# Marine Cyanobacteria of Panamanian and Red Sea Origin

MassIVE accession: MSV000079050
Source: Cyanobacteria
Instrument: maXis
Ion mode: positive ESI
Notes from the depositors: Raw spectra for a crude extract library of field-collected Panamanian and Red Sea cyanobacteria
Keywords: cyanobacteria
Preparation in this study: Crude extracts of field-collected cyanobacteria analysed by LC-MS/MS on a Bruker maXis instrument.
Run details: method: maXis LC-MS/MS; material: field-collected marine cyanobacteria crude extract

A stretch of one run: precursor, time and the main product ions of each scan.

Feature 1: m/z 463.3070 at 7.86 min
peaks = [(463.303, 100), (111.040, 5), (337.160, 4), (215.087, 2), (186.090, 2), (243.120, 2), (199.093, 2), (405.232, 2), (142.058, 2), (127.036, 2), (156.074, 2), (377.197, 2), (207.085, 1), (174.065, 1), (187.092, 1), (112.047, 1), (157.079, 1), (391.203, 1), (155.067, 1)]

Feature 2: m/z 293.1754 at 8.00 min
peaks = [(293.172, 100), (99.043, 10), (159.069, 7), (193.100, 7), (187.032, 6), (137.095, 6), (265.128, 5), (291.127, 5), (291.247, 5), (291.207, 5), (235.069, 5), (181.042, 4)]

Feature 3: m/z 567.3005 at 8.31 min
peaks = [(567.293, 100), (565.373, 50), (549.279, 13), (523.276, 13), (480.246, 12), (315.163, 11), (495.260, 10), (539.300, 9), (479.238, 9), (305.138, 8), (565.445, 8), (314.279, 8), (316.158, 8), (530.282, 8), (409.117, 7), (147.050, 7), (135.115, 6), (468.287, 6), (277.155, 6), (467.271, 6), (423.260, 5), (309.206, 5), (511.259, 5)]

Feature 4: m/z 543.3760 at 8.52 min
peaks = [(309.175, 100), (291.163, 61), (310.173, 29), (292.170, 21), (327.181, 17), (311.174, 12), (328.183, 7), (193.089, 6), (233.121, 6), (186.120, 5)]

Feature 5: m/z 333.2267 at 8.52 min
peaks = [(333.222, 100), (331.207, 32), (309.174, 24), (291.164, 12), (310.178, 12), (159.112, 11), (144.096, 11), (285.257, 10), (292.167, 9), (172.041, 9), (203.090, 8), (319.722, 8), (161.047, 8), (173.127, 8), (243.137, 8), (163.064, 7), (151.057, 7), (189.074, 6), (219.139, 6), (283.258, 6), (175.059, 6), (240.273, 6)]

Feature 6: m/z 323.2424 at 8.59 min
peaks = [(323.240, 100), (321.225, 40), (273.256, 16), (161.135, 15), (163.059, 15), (135.118, 14), (177.165, 14), (145.101, 12), (177.075, 12), (217.194, 11), (123.117, 9), (205.104, 9), (159.120, 9), (149.041, 9), (109.109, 8), (203.184, 7), (121.111, 7), (149.130, 7), (163.147, 7), (137.131, 7), (105.069, 7), (201.099, 6), (157.102, 6), (218.036, 6), (107.085, 6), (117.071, 6), (223.083, 6), (121.931, 6), (131.089, 6), (274.257, 6), (223.152, 5), (140.067, 5), (95.086, 5), (151.060, 5), (172.119, 5), (207.103, 5)]

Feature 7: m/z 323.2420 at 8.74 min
peaks = [(323.241, 100), (321.224, 46), (191.175, 15), (149.135, 11), (189.163, 9), (321.652, 8), (149.040, 8), (158.110, 7), (163.150, 7), (133.119, 7), (147.121, 7), (191.094, 7), (274.266, 7), (147.028, 7), (163.060, 6), (119.085, 6), (175.148, 6), (135.115, 5), (223.150, 5), (321.187, 5), (107.086, 5), (121.100, 5), (321.171, 5), (271.249, 4)]

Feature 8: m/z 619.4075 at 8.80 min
peaks = [(341.180, 100), (342.181, 22), (317.185, 12), (343.186, 7), (208.033, 7), (335.188, 7), (217.144, 6), (184.903, 6), (309.120, 5), (325.209, 5), (321.225, 5), (617.413, 4)]

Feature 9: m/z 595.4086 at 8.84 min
peaks = [(317.179, 100), (335.190, 53), (318.181, 29), (336.196, 19), (301.202, 10), (319.212, 9), (271.118, 8), (272.199, 7), (419.712, 7), (454.249, 7), (135.100, 7), (153.129, 7), (274.063, 7), (293.200, 7), (593.346, 6), (341.164, 6), (233.111, 5), (352.234, 5), (331.168, 5), (302.202, 5), (593.455, 5), (371.249, 5), (593.251, 5)]

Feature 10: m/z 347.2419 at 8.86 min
peaks = [(347.240, 100), (345.224, 72), (189.067, 15), (177.162, 13), (217.103, 11), (171.112, 10), (285.165, 7), (156.074, 7), (279.173, 7), (105.071, 7), (224.161, 7), (317.173, 6), (181.103, 6), (161.039, 6), (203.090, 6), (161.134, 5), (245.136, 5), (345.340, 5), (145.081, 5), (327.230, 5), (193.082, 5)]

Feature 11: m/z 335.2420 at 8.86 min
peaks = [(335.239, 100), (333.225, 79), (107.085, 16), (175.053, 15), (200.994, 15), (281.108, 12), (333.152, 12), (217.104, 11), (163.056, 11), (201.163, 11), (121.101, 11), (203.090, 10), (225.048, 10), (273.194, 9), (121.036, 9), (94.080, 9), (305.225, 9), (151.073, 9), (189.070, 9), (133.110, 8), (273.165, 8), (318.190, 8), (191.077, 8), (165.164, 7), (231.117, 7), (156.974, 7), (177.075, 7), (205.104, 7), (201.033, 6), (333.280, 6), (315.224, 6), (137.139, 6), (147.118, 6), (173.128, 5)]

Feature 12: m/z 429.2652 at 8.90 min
peaks = [(429.261, 100), (189.017, 7), (301.140, 6), (317.133, 5), (427.257, 5), (411.315, 4), (300.166, 4), (333.221, 4), (363.283, 4), (381.326, 4), (328.212, 4), (238.170, 4), (330.273, 4), (215.150, 3), (272.071, 3), (391.204, 3), (341.181, 3), (318.126, 3), (342.181, 3), (159.117, 3), (133.102, 3), (409.251, 3), (223.084, 3), (427.308, 2), (389.194, 2), (413.297, 2), (169.108, 2)]

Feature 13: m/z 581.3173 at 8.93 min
peaks = [(581.311, 100), (301.202, 21), (279.227, 18), (537.285, 16), (579.303, 14), (137.097, 13), (302.208, 11), (320.202, 10), (539.266, 10), (407.248, 9), (303.225, 9), (317.181, 9), (121.117, 9), (463.268, 8), (538.276, 8), (578.297, 8), (188.116, 8), (119.083, 8), (319.211, 8), (579.270, 7), (301.268, 7), (318.186, 7), (489.385, 7), (281.107, 6), (304.226, 6), (563.311, 6), (493.252, 6), (539.420, 6), (480.275, 5)]

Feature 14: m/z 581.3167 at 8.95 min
peaks = [(581.313, 100), (537.287, 18), (301.200, 16), (553.316, 12), (279.235, 6), (303.203, 6), (339.193, 6), (538.282, 6), (563.298, 5), (572.386, 5), (481.284, 5), (566.286, 5), (482.332, 5), (166.175, 4), (536.294, 4), (565.280, 4), (437.274, 4), (554.319, 3), (509.296, 3), (578.355, 3), (579.280, 3)]

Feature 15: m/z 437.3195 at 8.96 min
peaks = [(317.179, 100), (335.190, 52), (279.231, 27), (318.182, 23), (109.102, 21), (121.103, 16), (193.080, 14), (395.233, 14), (280.230, 12), (337.243, 12), (339.264, 12), (336.192, 11), (223.165, 10), (297.097, 9), (395.155, 9), (435.383, 9), (319.187, 9), (417.368, 9), (146.987, 8), (147.114, 8), (239.149, 7), (95.085, 7), (291.127, 7), (420.284, 7), (123.120, 7), (222.095, 7), (353.254, 7), (321.166, 7), (109.121, 6), (237.165, 6), (339.181, 6), (435.286, 6), (403.266, 6), (243.203, 6), (393.244, 6)]

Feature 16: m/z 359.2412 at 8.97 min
peaks = [(359.238, 100), (357.223, 87), (335.186, 34), (175.054, 10), (357.274, 10), (217.112, 10), (154.033, 9), (161.039, 8), (309.263, 8), (327.261, 8), (201.071, 7), (203.094, 7), (321.220, 7), (173.103, 7), (297.150, 7), (340.244, 7), (339.215, 6), (189.073, 6), (187.112, 6), (317.173, 6), (341.236, 6), (159.115, 5)]

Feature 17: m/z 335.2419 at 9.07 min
peaks = [(335.241, 100), (333.224, 63), (149.134, 22), (177.071, 22), (203.091, 19), (175.058, 18), (287.274, 18), (105.068, 18), (147.115, 17), (143.083, 17), (189.072, 16), (204.095, 14), (163.146, 14), (123.116, 14), (215.180, 13), (177.164, 12), (203.177, 12), (161.045, 12), (163.058, 11), (95.085, 11), (109.096, 11), (333.271, 11), (175.146, 10), (121.103, 10), (165.167, 10), (169.100, 10), (137.023, 9), (161.135, 8), (119.086, 8), (155.084, 8), (162.135, 8), (191.182, 8), (135.115, 7), (217.198, 7), (133.097, 7), (205.103, 7)]

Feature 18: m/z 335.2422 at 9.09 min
peaks = [(335.239, 100), (333.226, 68), (109.100, 27), (149.130, 25), (173.133, 21), (163.147, 20), (163.057, 17), (189.165, 17), (189.076, 15), (287.277, 15), (285.257, 15), (95.084, 14), (161.040, 14), (216.178, 14), (217.196, 13), (219.116, 13), (133.102, 12), (175.147, 12), (203.092, 12), (333.271, 12), (149.044, 12), (97.101, 12), (147.120, 11), (275.167, 11), (233.127, 11), (107.085, 11), (191.183, 11), (150.044, 10), (247.152, 10), (259.148, 10), (303.175, 10), (143.085, 10), (193.036, 9), (137.132, 9), (148.035, 9), (208.226, 9)]

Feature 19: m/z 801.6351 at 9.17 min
peaks = [(311.188, 100), (547.402, 92), (293.178, 52), (329.202, 41), (548.405, 34), (294.181, 16), (312.193, 16), (549.412, 10), (551.398, 9), (467.260, 6), (311.297, 6), (369.279, 6), (449.294, 6), (295.186, 5), (471.287, 5), (330.201, 5), (467.303, 5), (547.175, 5), (525.294, 5), (433.264, 5), (470.301, 5), (560.623, 5), (205.095, 4), (341.260, 4), (333.222, 4), (419.262, 4), (429.258, 4), (474.264, 4), (315.180, 4), (421.279, 4), (431.295, 3), (459.300, 3), (213.140, 3), (311.352, 3), (355.250, 3), (431.252, 3)]

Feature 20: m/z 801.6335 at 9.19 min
peaks = [(311.191, 100), (547.405, 92), (329.202, 61), (548.410, 48), (293.180, 45), (312.192, 23), (549.407, 16), (294.183, 12), (425.293, 7), (433.249, 7), (455.214, 7), (330.201, 7), (799.444, 6), (551.410, 6), (476.320, 6), (480.293, 6), (421.336, 6), (465.208, 6), (508.258, 6), (210.009, 6), (453.318, 5), (449.308, 5), (413.243, 5), (455.285, 5), (295.199, 5), (468.257, 5), (588.423, 4), (382.207, 4), (369.219, 4), (477.320, 4), (398.295, 4), (430.274, 4), (429.257, 4), (469.270, 4)]

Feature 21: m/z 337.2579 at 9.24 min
peaks = [(337.257, 100), (335.241, 80), (224.126, 20), (163.148, 11), (177.074, 9), (123.119, 9), (163.066, 8), (149.044, 7), (321.266, 6), (143.086, 6), (189.161, 6), (293.180, 6), (334.036, 5), (283.249, 5), (109.105, 5), (115.056, 4), (288.277, 4), (319.242, 4), (229.193, 4), (234.138, 4), (133.105, 4), (135.117, 4), (335.185, 4), (177.163, 4), (231.214, 4), (147.121, 4), (311.192, 4), (107.081, 4), (330.206, 4), (119.087, 4), (149.136, 4), (111.083, 4), (334.870, 4), (226.134, 3), (161.128, 3), (287.274, 3)]

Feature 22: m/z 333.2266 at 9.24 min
peaks = [(333.224, 100), (224.129, 55), (163.058, 36), (331.275, 24), (175.057, 23), (147.117, 20), (311.195, 19), (174.142, 19), (177.075, 18), (161.041, 18), (195.087, 18), (239.242, 18), (313.274, 16), (171.110, 14), (216.090, 14), (194.077, 14), (149.017, 14), (257.252, 14), (210.116, 13), (176.058, 12), (205.118, 12), (236.168, 12), (163.145, 10), (203.088, 10), (241.277, 10), (159.117, 10), (293.189, 10), (231.121, 10), (109.099, 9)]

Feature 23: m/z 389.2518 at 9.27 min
peaks = [(347.237, 100), (349.255, 53), (348.242, 33), (387.281, 20), (149.021, 19), (365.248, 16), (105.068, 15), (350.260, 13), (373.247, 12), (312.164, 11), (261.145, 9), (386.295, 9), (255.255, 8), (84.893, 8), (365.302, 8), (251.057, 8), (167.039, 7), (345.218, 7), (387.244, 7), (185.014, 7), (386.372, 7), (350.155, 6), (352.254, 6), (368.268, 6), (369.222, 6), (189.005, 6), (346.231, 6), (369.265, 6), (133.103, 6), (170.996, 6), (191.001, 6), (206.118, 6), (311.153, 6), (333.230, 6), (374.260, 5), (313.146, 5)]

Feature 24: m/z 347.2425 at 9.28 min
peaks = [(347.240, 100), (345.223, 30), (345.274, 9), (203.092, 9), (175.062, 8), (327.161, 7), (217.101, 6), (147.116, 6), (344.299, 6), (163.061, 6), (189.073, 6), (299.276, 6), (329.229, 6), (131.089, 5), (135.119, 5), (203.180, 5), (298.264, 5), (204.096, 5), (145.109, 4), (157.102, 4), (188.070, 4), (266.118, 4), (165.057, 4), (191.187, 4), (151.148, 4), (211.155, 4), (133.101, 4), (123.031, 4), (150.134, 4), (161.043, 4), (202.169, 4), (159.122, 4), (161.131, 3), (309.138, 3), (123.115, 3), (163.149, 3)]

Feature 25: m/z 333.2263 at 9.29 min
peaks = [(224.129, 100), (333.228, 67), (175.060, 44), (311.193, 44), (137.042, 34), (161.043, 32), (329.201, 32), (195.088, 30), (177.075, 30), (331.262, 30), (176.060, 29), (189.073, 26), (163.149, 19), (133.098, 17), (260.170, 17), (317.222, 17), (239.185, 15), (147.081, 15), (175.153, 15), (286.694, 15), (305.197, 14), (276.131, 14), (203.093, 14), (239.242, 14), (147.114, 13), (151.062, 13), (162.047, 13), (185.130, 13), (149.041, 12), (157.098, 12), (312.189, 12), (143.093, 11), (164.071, 11), (313.271, 11), (261.172, 11), (331.208, 11)]

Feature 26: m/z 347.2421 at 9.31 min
peaks = [(347.239, 100), (345.223, 9), (175.058, 9), (327.163, 9), (163.056, 8), (217.103, 8), (345.189, 8), (173.133, 8), (133.102, 8), (163.147, 7), (203.088, 7), (153.036, 7), (159.117, 6), (131.085, 6), (161.042, 6), (109.101, 6), (190.082, 6), (105.070, 6), (177.075, 6), (147.117, 5), (135.116, 5), (187.145, 5), (191.092, 5), (199.146, 5), (245.142, 5), (137.041, 5), (203.184, 5), (173.094, 5), (121.102, 5), (300.190, 5), (189.073, 5), (259.145, 4), (143.082, 4), (201.161, 4), (187.054, 4), (299.271, 4)]

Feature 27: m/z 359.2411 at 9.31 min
peaks = [(359.238, 100), (357.223, 62), (161.040, 11), (339.349, 8), (273.162, 8), (175.060, 7), (357.277, 7), (203.183, 7), (338.342, 7), (243.120, 7), (313.216, 6), (339.220, 6), (279.180, 6), (357.139, 6), (153.035, 5), (235.129, 5), (260.172, 5), (215.173, 5), (201.160, 5), (149.130, 4), (169.106, 4), (181.104, 4), (327.210, 4), (311.195, 4), (343.202, 4), (257.126, 4), (163.060, 4), (285.166, 4), (331.239, 4), (341.298, 4), (319.240, 3), (342.217, 3), (135.112, 3), (167.052, 3), (245.134, 3), (309.256, 3)]

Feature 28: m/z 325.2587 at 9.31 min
peaks = [(325.256, 100), (323.241, 20), (147.086, 9), (163.149, 7), (137.011, 7), (275.271, 7), (135.117, 6), (95.085, 6), (323.145, 5), (107.082, 5), (244.140, 4), (123.119, 4), (137.134, 4), (187.118, 4), (133.067, 3), (177.167, 3), (179.176, 3), (161.138, 3)]

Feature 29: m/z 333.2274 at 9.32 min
peaks = [(224.129, 100), (331.257, 79), (311.189, 62), (125.133, 44), (239.238, 39), (175.059, 35), (313.280, 34), (109.099, 34), (177.074, 33), (181.092, 33), (329.209, 32), (149.040, 31), (314.248, 27), (277.142, 25), (109.120, 25), (61.066, 24), (189.172, 22), (135.029, 21), (151.151, 21), (195.089, 21), (175.151, 20), (152.112, 19), (233.133, 19), (331.227, 19), (145.101, 18), (171.110, 18), (240.262, 18), (148.030, 17), (293.188, 17), (294.188, 16)]

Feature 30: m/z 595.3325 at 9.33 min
peaks = [(595.327, 100), (551.299, 10), (567.331, 10), (343.198, 5), (568.336, 5), (577.318, 5), (361.203, 4), (552.306, 3), (508.282, 3), (507.231, 3), (496.309, 3), (451.280, 2), (495.314, 2), (507.270, 2), (524.306, 2), (538.256, 2), (183.085, 2), (465.804, 2), (553.266, 2), (578.316, 2), (523.106, 2), (593.290, 2), (495.228, 2), (523.308, 2), (340.227, 2), (341.194, 2), (359.155, 2), (509.275, 2), (593.350, 2), (410.147, 2), (167.043, 2), (177.068, 2), (311.295, 2), (279.111, 2), (494.296, 2), (593.402, 2)]

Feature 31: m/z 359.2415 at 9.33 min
peaks = [(359.237, 100), (357.223, 64), (357.277, 18), (161.044, 13), (199.143, 10), (125.053, 9), (229.193, 8), (105.073, 8), (218.106, 8), (215.084, 8), (356.328, 8), (212.155, 8), (259.133, 7), (357.312, 7), (203.088, 7), (344.253, 6), (212.068, 6), (166.101, 6), (213.080, 6), (342.690, 6), (243.120, 6), (151.063, 6), (341.232, 5), (311.270, 5), (174.049, 5), (205.191, 5), (107.085, 5), (149.044, 5), (231.113, 5), (189.171, 5), (333.242, 4), (219.099, 4), (273.173, 4), (271.150, 4), (340.216, 4), (145.100, 4)]

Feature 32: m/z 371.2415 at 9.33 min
peaks = [(371.237, 100), (369.222, 68), (369.275, 45), (351.287, 12), (143.083, 10), (312.187, 9), (243.184, 9), (359.722, 9), (263.241, 8), (271.152, 8), (203.178, 8), (109.100, 7), (368.249, 7), (297.170, 7), (328.258, 7), (225.167, 7), (333.278, 7), (355.208, 7), (353.247, 6), (354.228, 6), (255.123, 6), (333.212, 6), (355.244, 6), (355.280, 6), (267.204, 5), (357.280, 5)]

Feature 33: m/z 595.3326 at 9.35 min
peaks = [(595.326, 100), (551.306, 17), (567.327, 12), (578.321, 7), (343.194, 6), (577.318, 5), (538.247, 5), (523.304, 5), (508.273, 4), (552.296, 4), (495.308, 4), (568.331, 4), (592.418, 4), (524.310, 3), (508.243, 3), (279.117, 3), (592.352, 3), (451.282, 3), (509.274, 3), (361.195, 3), (507.281, 2), (183.106, 2), (297.803, 2), (365.235, 2), (479.319, 2), (535.354, 2), (207.076, 2), (583.348, 2), (593.404, 2), (329.222, 2), (367.275, 2), (397.265, 2), (341.749, 2), (496.319, 2), (522.313, 2), (523.348, 2)]

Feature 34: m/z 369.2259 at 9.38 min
peaks = [(369.221, 100), (367.201, 28), (367.268, 16), (108.090, 15), (158.182, 13), (171.117, 12), (71.884, 12), (217.205, 12), (217.104, 11), (274.115, 11), (142.082, 11), (329.209, 10), (317.198, 10), (255.163, 9), (226.084, 8), (186.137, 8), (281.182, 8), (349.257, 8), (353.238, 7)]

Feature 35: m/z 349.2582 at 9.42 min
peaks = [(349.255, 100), (347.239, 85), (175.061, 15), (299.271, 13), (121.102, 13), (175.150, 13), (163.056, 11), (109.103, 10), (123.118, 8), (177.073, 8), (151.151, 8), (255.210, 7), (173.131, 7), (273.161, 7), (149.039, 7), (149.146, 7), (217.106, 7), (331.241, 7), (119.086, 7), (150.046, 7), (297.256, 6), (300.276, 6), (153.020, 6), (105.070, 6), (191.178, 6), (153.038, 6), (301.290, 6), (161.131, 5), (203.088, 5), (337.205, 5), (155.957, 5), (205.097, 5), (216.190, 5), (283.202, 5), (287.188, 5), (118.945, 5)]

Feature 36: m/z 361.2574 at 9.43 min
peaks = [(361.254, 100), (359.238, 63), (175.060, 12), (323.245, 12), (317.202, 9), (359.160, 8), (290.223, 8), (245.137, 8), (159.116, 7), (325.283, 7), (185.041, 6), (211.154, 6), (170.002, 6), (185.087, 6), (191.177, 6), (313.117, 6), (248.861, 5), (311.276, 5), (133.103, 5), (358.354, 5), (319.128, 5), (119.087, 5), (121.101, 5), (241.193, 5), (321.255, 5), (203.099, 4), (189.160, 4), (147.116, 4), (201.059, 4), (341.273, 4), (162.044, 4), (217.103, 4)]

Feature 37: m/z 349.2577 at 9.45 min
peaks = [(349.255, 100), (347.240, 84), (203.090, 19), (149.131, 16), (175.056, 14), (109.102, 13), (161.040, 11), (145.102, 9), (147.118, 9), (135.117, 9), (187.147, 9), (123.115, 8), (163.054, 8), (121.102, 7), (137.040, 7), (189.076, 7), (191.082, 7), (205.192, 7), (191.185, 7), (231.120, 7), (177.168, 6), (144.091, 6), (190.078, 6), (133.098, 6), (161.135, 6), (218.106, 5), (163.147, 5), (231.209, 5), (259.151, 5), (215.091, 5), (123.042, 5), (135.027, 5), (148.117, 5), (137.133, 5), (186.134, 5), (265.161, 5)]

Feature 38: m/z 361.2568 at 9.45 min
peaks = [(361.254, 100), (359.238, 83), (107.084, 13), (299.185, 13), (175.053, 11), (173.038, 10), (344.295, 9), (341.407, 9), (273.166, 8), (354.850, 8), (161.132, 8), (241.194, 7), (189.072, 6), (342.237, 6), (343.294, 6), (133.102, 6), (221.139, 6), (201.162, 6), (257.141, 6), (311.270, 6), (190.081, 6), (163.150, 5), (171.113, 5), (344.248, 5), (159.113, 5), (317.222, 5)]

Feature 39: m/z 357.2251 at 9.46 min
peaks = [(357.225, 100), (175.060, 24), (355.282, 22), (317.198, 20), (100.075, 20), (318.213, 18), (203.088, 17), (106.073, 17), (156.985, 17), (229.106, 17), (173.144, 16), (187.152, 15), (215.085, 15), (281.174, 15), (315.134, 13), (199.109, 12), (243.128, 12), (257.134, 12), (277.197, 12), (339.282, 12), (341.219, 12), (355.158, 12), (145.103, 11), (189.079, 11), (245.138, 11)]

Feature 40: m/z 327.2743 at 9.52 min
peaks = [(327.272, 100), (325.257, 73), (95.087, 9), (109.101, 8), (275.272, 8), (123.116, 8), (201.096, 7), (137.129, 6), (169.101, 5), (105.069, 5), (177.158, 4), (325.154, 4)]
